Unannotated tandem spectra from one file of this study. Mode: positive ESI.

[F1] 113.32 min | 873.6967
- 67.0554 / 1
- 81.0696 / 1
- 263.2339 / 2
- 573.4842 / 2
- 574.4915 / 3
- 575.5010 / 10
- 576.5039 / 2
- 577.5172 / 9
- 601.5166 / 11
- 602.5197 / 3
- 617.4523 / 1
- 856.7459 / 1
- 857.7519 / 1
- 873.6942 / 100

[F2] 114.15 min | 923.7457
- 46.0658 / 100
- 577.5098 / 5
- 578.5194 / 8

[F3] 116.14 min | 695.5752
- 327.2289 / 14
- 328.2302 / 1
- 369.3463 / 1
- 695.5737 / 100

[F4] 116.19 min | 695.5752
- 215.1746 / 1
- 327.2274 / 15
- 328.2324 / 1
- 695.5723 / 100

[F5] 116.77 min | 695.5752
- 74.0982 / 1
- 327.2278 / 14
- 328.2310 / 1
- 695.5724 / 100

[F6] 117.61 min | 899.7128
- 46.0657 / 8
- 81.0695 / 1
- 263.2351 / 1
- 578.5200 / 1
- 597.4871 / 1
- 599.5018 / 3
- 600.5048 / 6
- 601.5170 / 14
- 602.5201 / 10
- 603.5312 / 4
- 643.4691 / 1
- 882.7585 / 4
- 883.7670 / 1
- 899.7093 / 100

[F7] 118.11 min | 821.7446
- 521.4552 / 52
- 522.4587 / 100
- 523.4623 / 6
- 547.4705 / 12
- 548.4744 / 26
- 549.4860 / 29
- 550.4903 / 63
- 551.4954 / 5
- 575.5020 / 15
- 576.5056 / 39
- 577.5106 / 5
- 578.5219 / 5
- 603.5338 / 8
- 604.5359 / 29
- 821.7410 / 25

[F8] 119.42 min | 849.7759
- 46.0658 / 100
- 47.0693 / 6
- 549.4864 / 35
- 550.4899 / 51
- 551.4934 / 5
- 575.5002 / 12
- 576.5060 / 29
- 577.5140 / 14
- 578.5201 / 25
- 603.5315 / 9
- 604.5341 / 15
- 849.7709 / 18

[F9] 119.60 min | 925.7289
- 46.0658 / 10
- 623.4958 / 1
- 645.4850 / 1
- 925.7245 / 100

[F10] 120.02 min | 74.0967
- 44.0502 / 44
- 45.0580 / 10
- 46.0656 / 100
- 74.0965 / 19

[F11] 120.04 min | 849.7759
- 46.0652 / 31
- 135.1136 / 4
- 186.2215 / 6
- 265.2489 / 4
- 549.4862 / 54
- 550.4882 / 100
- 551.4893 / 6
- 575.5015 / 26
- 576.5052 / 59
- 577.5158 / 20
- 578.5196 / 56
- 603.5253 / 7
- 604.5376 / 21
- 781.5518 / 5
- 849.7734 / 37

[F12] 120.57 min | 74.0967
- 44.0503 / 43
- 45.0577 / 8
- 46.0658 / 100
- 74.0968 / 32

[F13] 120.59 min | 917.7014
- 46.0645 / 1
- 48.0723 / 1
- 86.0966 / 1
- 123.1149 / 1
- 560.8817 / 1
- 595.7741 / 1
- 604.5170 / 1
- 776.4567 / 1
- 849.6263 / 1
- 850.5397 / 1
- 917.6990 / 100

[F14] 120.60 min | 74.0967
- 44.0504 / 33
- 45.0581 / 7
- 46.0657 / 100
- 74.0966 / 31

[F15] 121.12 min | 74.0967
- 44.0502 / 34
- 46.0657 / 100
- 74.0967 / 13

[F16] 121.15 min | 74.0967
- 44.0504 / 37
- 45.0578 / 6
- 46.0657 / 100
- 74.0964 / 31

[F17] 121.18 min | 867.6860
- 45.0444 / 1
- 64.9782 / 2
- 93.0672 / 1
- 115.0744 / 1
- 133.1000 / 1
- 179.1452 / 1
- 226.9478 / 1
- 406.3297 / 1
- 438.1974 / 1
- 498.8902 / 1
- 580.5313 / 2
- 712.4834 / 1
- 799.6079 / 1
- 867.6839 / 100

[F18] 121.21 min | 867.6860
- 57.0705 / 1
- 226.9515 / 1
- 520.4397 / 1
- 653.5650 / 1
- 661.7723 / 1
- 867.6827 / 100

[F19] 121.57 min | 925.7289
- 46.0656 / 15
- 67.0523 / 1
- 351.2298 / 1
- 577.5151 / 1
- 597.4863 / 1
- 603.5290 / 1
- 604.5439 / 1
- 625.5146 / 1
- 626.5239 / 1
- 628.5350 / 1
- 651.5341 / 1
- 652.5302 / 1
- 669.4869 / 1
- 907.8604 / 1
- 908.7830 / 1
- 925.7239 / 100

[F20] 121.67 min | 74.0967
- 44.0502 / 50
- 45.0582 / 6
- 46.0656 / 100
- 74.0963 / 13

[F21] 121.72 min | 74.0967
- 44.0503 / 26
- 46.0657 / 100
- 74.0968 / 22

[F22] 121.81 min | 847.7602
- 263.2355 / 7
- 547.4695 / 23
- 548.4734 / 44
- 549.4861 / 52
- 550.4897 / 100
- 551.4980 / 10
- 573.4855 / 25
- 574.4895 / 65
- 575.5012 / 33
- 576.5052 / 54
- 577.5116 / 4
- 601.5162 / 16
- 602.5215 / 43
- 603.5232 / 4
- 830.7293 / 10
- 847.7565 / 53

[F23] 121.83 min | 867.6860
- 111.1151 / 1
- 158.9650 / 1
- 362.9237 / 1
- 867.6843 / 100

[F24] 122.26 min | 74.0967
- 44.0503 / 40
- 46.0658 / 100
- 74.0964 / 25

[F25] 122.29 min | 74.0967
- 44.0502 / 25
- 45.0576 / 4
- 46.0658 / 100
- 74.0968 / 27

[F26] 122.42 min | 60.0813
- 44.0505 / 100
- 45.0579 / 36
- 60.0816 / 19

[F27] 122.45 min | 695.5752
- 46.0647 / 1
- 327.2277 / 14
- 328.2304 / 1
- 695.5727 / 100

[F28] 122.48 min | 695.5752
- 327.2280 / 12
- 369.3509 / 1
- 695.5732 / 100

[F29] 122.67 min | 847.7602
- 95.0858 / 6
- 263.2355 / 11
- 547.4678 / 29
- 548.4727 / 45
- 549.4847 / 48
- 550.4892 / 100
- 551.4971 / 7
- 573.4871 / 37
- 574.4891 / 76
- 575.4999 / 47
- 576.5049 / 88
- 577.5168 / 16
- 578.5222 / 19
- 601.5148 / 12
- 602.5206 / 23
- 604.5348 / 12
- 830.7223 / 10
- 847.7565 / 72

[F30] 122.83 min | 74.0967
- 44.0500 / 34
- 45.0576 / 6
- 46.0657 / 100
- 74.0970 / 14

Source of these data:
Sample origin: Homo sapiens
Acquired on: 6545 Q-TOF LC/MS
Study: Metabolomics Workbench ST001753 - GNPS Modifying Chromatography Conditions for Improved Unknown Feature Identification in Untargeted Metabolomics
